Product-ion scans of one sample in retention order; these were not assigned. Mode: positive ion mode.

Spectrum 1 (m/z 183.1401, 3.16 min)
strong (>30%): 156.136
medium (5-30%): 181.046 157.139 141.955 123.039 97.966 113.961
weak (<5%): 107.088 158.907 111.081 151.062 127.089 153.059 113.097 126.964 168.899 155.067 165.091 100.990 140.042 144.955 181.133 124.082 139.032 164.130 114.969 121.103 129.017 131.970 139.976 147.919 105.030 109.099 112.109 129.069 163.146

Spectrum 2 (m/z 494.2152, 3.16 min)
strong (>30%): 297.145 315.156 107.048 133.063 298.152
medium (5-30%): 316.157 149.059 191.105 165.090 137.093 105.069 167.095 295.137 314.983 329.100 137.062 183.062 431.238 104.111 185.079 237.144 335.184 119.086 177.089 192.101 211.114 213.089 345.154 453.220 181.048 211.068 283.151 285.077 295.093 320.170 381.197

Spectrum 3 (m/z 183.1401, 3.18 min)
strong (>30%): 156.136
medium (5-30%): 181.050 153.051 157.141 181.082 97.965 155.066 100.988 141.961 154.117 99.044 123.044 123.080 161.062 95.012 107.071 110.033 141.129 154.057 112.021 125.056 163.072
weak (<5%): 137.051 164.140

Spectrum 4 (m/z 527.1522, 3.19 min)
strong (>30%): 181.048
medium (5-30%): 343.100 185.079 199.059 325.088 182.051 153.053 344.104 365.136 125.057 110.036 161.093 171.066 154.062
weak (<5%): 319.155 326.096 137.065 192.079 98.955 163.034 283.085 306.126 379.700 421.189 498.502 211.095 327.079 345.113 233.072 239.147 250.083 233.038 321.163 433.694 473.223 141.051

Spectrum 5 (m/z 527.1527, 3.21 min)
strong (>30%): 181.048
medium (5-30%): 343.100 185.079 325.089 199.057 182.051 153.054 154.060 344.108
weak (<5%): 123.044 140.045 207.102 171.063 233.074 155.067 161.093 275.088 125.058 365.132 165.085 138.028 110.034 189.087 200.063 183.053 283.081 170.053 366.142

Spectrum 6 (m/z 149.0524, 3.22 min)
strong (>30%): 105.032
medium (5-30%): 106.035

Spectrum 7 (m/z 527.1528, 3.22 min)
strong (>30%): 181.047 343.100 185.081
medium (5-30%): 365.130 182.051 153.054 211.097 139.035 199.060 171.066 207.103 110.038 123.041 105.031 233.077 301.083 325.087 344.099 423.122 423.163 137.058 177.091 109.059 127.033 131.042 165.093 209.077 154.056 180.796 412.193 516.723 125.057 155.062 165.053 212.097 325.206

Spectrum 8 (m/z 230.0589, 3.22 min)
strong (>30%): 149.058 211.094
medium (5-30%): 105.032 212.097 150.062 151.062 163.026
weak (<5%): 179.000 106.035 197.016 160.992 207.054 219.083 180.003

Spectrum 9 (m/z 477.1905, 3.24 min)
strong (>30%): 297.146 279.136 298.150
medium (5-30%): 211.074 195.078 315.151 267.154 280.140 405.166 234.080 194.070 210.065 236.080 233.096 223.072 237.092 265.013 265.137 220.083 224.075 245.096 219.083 191.084 261.125 228.087 316.159 311.156 414.145 107.048 215.029 413.667 157.073 166.079 267.117 268.163 329.144

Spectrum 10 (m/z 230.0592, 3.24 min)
strong (>30%): 149.058 211.094 105.031 212.095
medium (5-30%): 218.071 213.074 209.066 206.140 132.098 208.106 189.169 193.119 211.131 109.105 188.075 210.113 215.016 172.033 182.124 189.148 191.163 210.156 186.953 213.113 124.119 147.119 197.009 199.062 224.173 226.077 227.124 228.228 150.062 156.095 160.989 181.117

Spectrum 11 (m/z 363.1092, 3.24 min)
strong (>30%): 163.075 105.032 164.076 344.157
medium (5-30%): 165.077 164.103 155.103 109.028 277.101 99.046 116.050 187.100 301.100 309.209 235.115 247.086 361.223 125.096 133.110 139.072 144.080 167.068 181.054 211.068 231.130 282.047 342.113 209.054 227.166 285.107 326.207 335.064 157.083 233.162 261.103 287.162

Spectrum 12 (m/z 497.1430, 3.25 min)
strong (>30%): 151.037 185.079 313.089
medium (5-30%): 169.047 297.144 153.054 295.080 337.102 314.092 149.057 261.105 152.042 209.084 275.090 133.061 430.145 154.060 298.148 305.153 315.152 161.095 110.071 187.007 246.053 125.056 219.081 495.342 132.054 157.083 219.136 222.077 137.061 195.053 223.115 268.025 305.091

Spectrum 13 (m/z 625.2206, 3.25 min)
strong (>30%): 181.048 343.099
medium (5-30%): 265.139 199.061 153.050 365.132 266.142 182.054 325.093 140.046 560.549 199.108 108.019 135.073 149.057 286.137 281.143 307.133 129.067 367.050 368.217 388.091 478.579 77.032 184.115 211.071 369.189 622.350 159.076 173.092 231.139 247.132 275.118 283.084 283.151 343.147

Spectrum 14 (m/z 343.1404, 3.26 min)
strong (>30%): 163.073 105.032
medium (5-30%): 164.075 106.035 115.053 283.091 215.073 293.165
weak (<5%): 181.048 325.195 95.083 209.108 211.079 233.129 121.099 149.096 180.072 277.074 327.109 341.196 135.110 139.039 187.075 187.097 311.177 165.085 281.173 306.213 108.052 119.088 245.149 307.087 325.159 133.066 137.056 153.067

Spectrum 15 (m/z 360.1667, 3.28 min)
strong (>30%): 163.073 105.032
medium (5-30%): 164.077 181.086 343.151 285.106
weak (<5%): 143.106 321.103 106.034 221.082 325.195 214.088 325.235 148.994 296.091 254.130 271.162 158.064 189.057 219.142 228.081 241.076 303.135 326.096 147.078 108.995 144.097 193.158 291.182 329.142 189.090 196.081 219.082 250.083 254.215 280.120

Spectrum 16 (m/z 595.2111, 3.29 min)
strong (>30%): 265.141 151.037 313.090 365.132
medium (5-30%): 291.082 266.141 251.163 169.049 235.133 277.070 337.106 314.093 367.198 279.158 159.074 217.121 247.134 209.079 593.145 387.195 593.358 134.075 383.155 343.167 592.211 115.038 139.038 143.049 305.087 133.066 339.691 343.210 145.041 183.126 315.104 327.141

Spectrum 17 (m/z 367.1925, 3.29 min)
strong (>30%): 365.135
medium (5-30%): 365.195 251.122
weak (<5%): 310.169 252.126 243.099 293.139 309.160 216.094 171.105 139.077 211.065 285.154 223.142 233.114 235.124 156.090 161.098 195.091 257.092 348.071

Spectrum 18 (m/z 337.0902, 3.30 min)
strong (>30%): 335.179
medium (5-30%): 147.117 303.187 105.073 111.011 129.020 195.094 248.084 274.067 105.032 225.115 263.152 294.079 321.159 106.035 275.257 299.192 335.282 125.096 155.111 167.036 237.181 152.966 179.105 201.023 249.137 299.071 151.037 326.726

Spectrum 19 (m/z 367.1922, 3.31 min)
strong (>30%): 365.134
medium (5-30%): 251.121 365.191 293.136 349.196
weak (<5%): 309.164 167.068 243.095 218.086 186.065 191.017 289.032 119.086 256.114 335.118 351.182 107.083 127.078 184.001 205.077 211.030 359.148 175.073 217.159 269.129 304.667 167.105 193.072 207.098 289.085 325.188 151.069 234.135 236.107 350.203 173.103

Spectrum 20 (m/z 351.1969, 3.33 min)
strong (>30%): 349.199 349.153 151.095 181.055 310.171 206.095 167.044 293.136
medium (5-30%): 183.072 137.058 252.064 107.098 341.198 342.702 347.189 163.113 202.093 225.055 237.113 330.049 213.083 117.070 159.100 175.075 207.143 218.068 233.107 245.140 287.138 331.148 335.304 145.012 193.097 209.154 214.071 231.054

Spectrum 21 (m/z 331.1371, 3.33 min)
strong (>30%): 149.058
medium (5-30%): 105.032 287.124 151.074 277.176 255.097 150.062 189.091 285.107 329.179 211.125 307.135 295.188 149.128 121.066 169.059 174.103 221.106
weak (<5%): 154.085 213.107 329.104 117.025 131.085 147.088 155.101 165.068 181.076 196.084 129.070 209.099 223.130 125.095 134.070 265.162 77.051 101.060

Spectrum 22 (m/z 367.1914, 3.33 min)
strong (>30%): 365.135
medium (5-30%): 365.188 251.124 309.165
weak (<5%): 247.083 195.094 365.226 243.095 294.096 268.272 226.091 293.088 365.057 335.147 122.031 254.099 279.116 292.234 293.138 187.110 311.026 327.105 122.072 125.098 202.101 278.107 305.107 320.188 324.066 145.024 168.070 208.097 234.122 308.982 364.191

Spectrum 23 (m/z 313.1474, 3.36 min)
strong (>30%): 149.059 279.136
medium (5-30%): 105.032 211.073 177.088 225.086 199.074 173.045 311.177 291.162 280.137 150.059 297.143 211.166 311.155
weak (<5%): 253.119 295.148

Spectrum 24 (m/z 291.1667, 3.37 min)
strong (>30%): 201.111
medium (5-30%): 273.168 129.053 202.114 111.043 183.100 274.174 101.059
weak (<5%): 147.064 184.103

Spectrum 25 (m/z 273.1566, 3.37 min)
strong (>30%): 129.053 149.058 201.111 111.042 130.057 183.101
medium (5-30%): 107.083 193.083 110.973 249.060 225.127 149.094 165.043 121.097 137.096 202.115 219.083 156.986 209.066 266.955 270.995 109.067 120.996 167.062 174.114 175.010 101.056 112.046 121.064 131.981 165.124 184.105 231.105 235.133 237.214 239.067

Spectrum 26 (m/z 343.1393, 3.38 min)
strong (>30%): 163.073 105.032
medium (5-30%): 164.076 106.035 307.188 264.130 246.127 291.047 183.081
weak (<5%): 117.072 289.179 324.193 284.124 138.978 152.009 165.092 213.115 230.055 125.091 208.092 219.990 225.115 226.091 113.097 162.975 177.117 211.125 226.026 297.080 110.988 121.097 155.106 203.126 211.172 244.058 263.126

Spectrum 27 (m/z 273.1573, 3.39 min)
strong (>30%): 201.111 129.053 111.042 183.100
medium (5-30%): 149.059 202.113 101.059 165.090 169.080 257.068 122.101 147.062 239.160 105.030 141.016 164.810 172.058 174.072 206.155 153.075 215.003 104.989 112.045 121.062 152.075 119.077 133.100 135.039 147.078 175.025 177.044 257.044 271.097 105.062 137.091 147.001

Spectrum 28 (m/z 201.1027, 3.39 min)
strong (>30%): 129.053 111.043 101.058
medium (5-30%): 183.098 130.055 102.062 112.047 137.093 184.105 147.067
weak (<5%): 155.105 119.086 145.050 195.028 109.100 137.058 157.018 185.009 123.078 166.087 95.083 156.136 161.060 147.045 99.046 110.844 138.103 129.119 165.087

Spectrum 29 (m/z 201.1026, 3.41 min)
strong (>30%): 129.053 111.043 101.058
medium (5-30%): 155.105 183.099 130.055
weak (<5%): 112.045 102.060 184.112 119.083 135.085 111.078 114.973 139.018 147.064 165.089 175.149 185.106 173.139 137.093 141.089 109.103 199.153 113.050 183.131

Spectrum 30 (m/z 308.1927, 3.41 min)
strong (>30%): 201.111
medium (5-30%): 273.167 129.053 202.114 111.043 274.171 183.099
weak (<5%): 291.180 229.089 274.123 203.116 101.058

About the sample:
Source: Homo sapiens
Mass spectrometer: maXis
Material: skin swab
Title: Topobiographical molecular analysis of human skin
